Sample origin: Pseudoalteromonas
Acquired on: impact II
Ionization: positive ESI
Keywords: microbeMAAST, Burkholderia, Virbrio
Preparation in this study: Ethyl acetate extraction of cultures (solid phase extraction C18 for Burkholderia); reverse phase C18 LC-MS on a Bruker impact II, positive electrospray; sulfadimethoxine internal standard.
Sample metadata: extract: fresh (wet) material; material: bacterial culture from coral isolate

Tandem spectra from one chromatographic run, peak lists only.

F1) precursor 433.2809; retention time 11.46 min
81.0694, 18
97.1009, 39
107.0849, 19
125.0962, 36
136.0613, 172
137.0453, 1000
138.0476, 57
401.2539, 116
402.2573, 25
433.2799, 501

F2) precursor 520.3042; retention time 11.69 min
122.0603, 90
239.1380, 52
330.2793, 1000
331.2836, 212
348.2902, 378
349.2946, 73

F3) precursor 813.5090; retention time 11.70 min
139.0865, 46
183.0764, 63
229.1584, 73
301.2191, 60
319.2310, 58
459.2647, 46
477.2762, 144
478.2769, 46
495.2854, 1000
496.2877, 318

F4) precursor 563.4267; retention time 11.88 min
87.0555, 30
118.0862, 18
133.0606, 138
147.1128, 16
185.0557, 40
275.1907, 31
293.2084, 1000
294.2119, 151
308.2592, 63
440.3119, 51

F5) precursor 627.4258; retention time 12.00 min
273.1877, 14
305.2162, 15
323.2198, 114
324.2225, 32
325.1802, 14
325.2257, 11
327.1963, 1000
328.2000, 162
329.1951, 38

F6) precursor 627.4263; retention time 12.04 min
263.1985, 11
273.1882, 60
305.2141, 69
306.2182, 12
323.2184, 107
324.2226, 22
325.1808, 10
327.1960, 1000
328.1996, 133
329.1952, 31

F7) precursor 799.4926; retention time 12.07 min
183.0763, 90
229.1585, 242
273.1881, 381
274.1911, 70
305.2141, 468
306.2175, 83
477.2743, 253
478.2769, 80
495.2842, 1000
496.2879, 310

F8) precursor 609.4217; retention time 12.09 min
95.0852, 25
97.1020, 23
109.1001, 25
245.1937, 64
273.1880, 1000
274.1907, 146
275.1870, 36
305.2141, 931
306.2177, 124

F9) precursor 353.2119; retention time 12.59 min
82.0647, 51
128.0703, 365
353.2116, 1000

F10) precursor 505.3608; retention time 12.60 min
81.0696, 44
95.0855, 44
104.1076, 42
110.0706, 79
374.2686, 55
388.2822, 83
487.3536, 76
505.3612, 1000

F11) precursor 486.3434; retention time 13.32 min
125.0951, 50
136.0617, 1000
137.0638, 65
148.0620, 194
204.1243, 50
418.2807, 48
486.3427, 498

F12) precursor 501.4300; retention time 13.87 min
81.0700, 144
93.0696, 104
95.0851, 163
107.0853, 108
109.1006, 109
121.1017, 116
147.1176, 120
161.1330, 86
318.2414, 156
501.4294, 1000

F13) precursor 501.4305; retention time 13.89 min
81.0700, 133
93.0696, 126
95.0855, 146
107.0858, 96
109.1007, 124
119.0849, 99
121.1006, 92
135.1162, 116
318.2420, 155
501.4290, 1000

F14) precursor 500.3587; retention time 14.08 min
136.0614, 1000
139.1125, 47
148.0617, 245
500.3580, 513

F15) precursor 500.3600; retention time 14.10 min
136.0617, 1000
148.0613, 219
204.1251, 51
500.3593, 451

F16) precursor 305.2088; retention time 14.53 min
81.0701, 13
109.0651, 99
251.1632, 24
305.2082, 1000

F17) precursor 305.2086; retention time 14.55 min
109.0650, 69
305.2086, 1000

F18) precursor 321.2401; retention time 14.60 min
95.0856, 9
109.0649, 25
165.1290, 9
321.2392, 1000

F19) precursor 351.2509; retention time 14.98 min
70.0647, 21
86.0967, 122
116.0711, 38
132.1020, 63
351.2505, 1000

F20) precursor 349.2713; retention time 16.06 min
289.2137, 171
349.2710, 1000

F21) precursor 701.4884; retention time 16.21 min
97.1013, 17
109.1002, 25
125.0959, 48
136.0613, 43
137.0456, 1000
138.0477, 60
251.2009, 91
387.2388, 54
419.2679, 23
701.4822, 436

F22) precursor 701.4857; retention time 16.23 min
97.1009, 17
109.1012, 21
125.0966, 41
136.0616, 34
137.0458, 1000
138.0477, 70
251.2010, 119
387.2386, 66
419.2632, 23
701.4835, 396

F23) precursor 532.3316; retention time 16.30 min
125.0964, 54
182.0495, 1000
183.0510, 55
194.0498, 389
250.1130, 199
464.2702, 68
532.3314, 498

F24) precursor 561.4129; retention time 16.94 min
291.1955, 159
307.1868, 54
309.2039, 99
561.4111, 1000

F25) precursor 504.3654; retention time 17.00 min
154.0834, 27
238.1412, 1000
239.1445, 100
504.3654, 321

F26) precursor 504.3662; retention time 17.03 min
154.0831, 20
238.1415, 1000
239.1456, 104
504.3665, 334

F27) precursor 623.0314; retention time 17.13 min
331.9537, 240
351.9605, 231
393.9721, 333
415.9727, 221
455.9881, 222
475.9950, 274
477.9919, 348
540.0052, 705
558.0179, 271
623.0320, 1000

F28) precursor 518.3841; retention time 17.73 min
154.0838, 27
238.1416, 1000
239.1441, 110
293.2087, 57
518.3816, 381

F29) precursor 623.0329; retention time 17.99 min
289.9432, 213
331.9536, 295
393.9718, 436
413.9773, 275
455.9890, 295
475.9940, 351
477.9892, 474
540.0063, 839
558.0175, 300
623.0315, 1000

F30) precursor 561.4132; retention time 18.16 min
291.1942, 51
305.2092, 327
309.2052, 44
561.4128, 1000
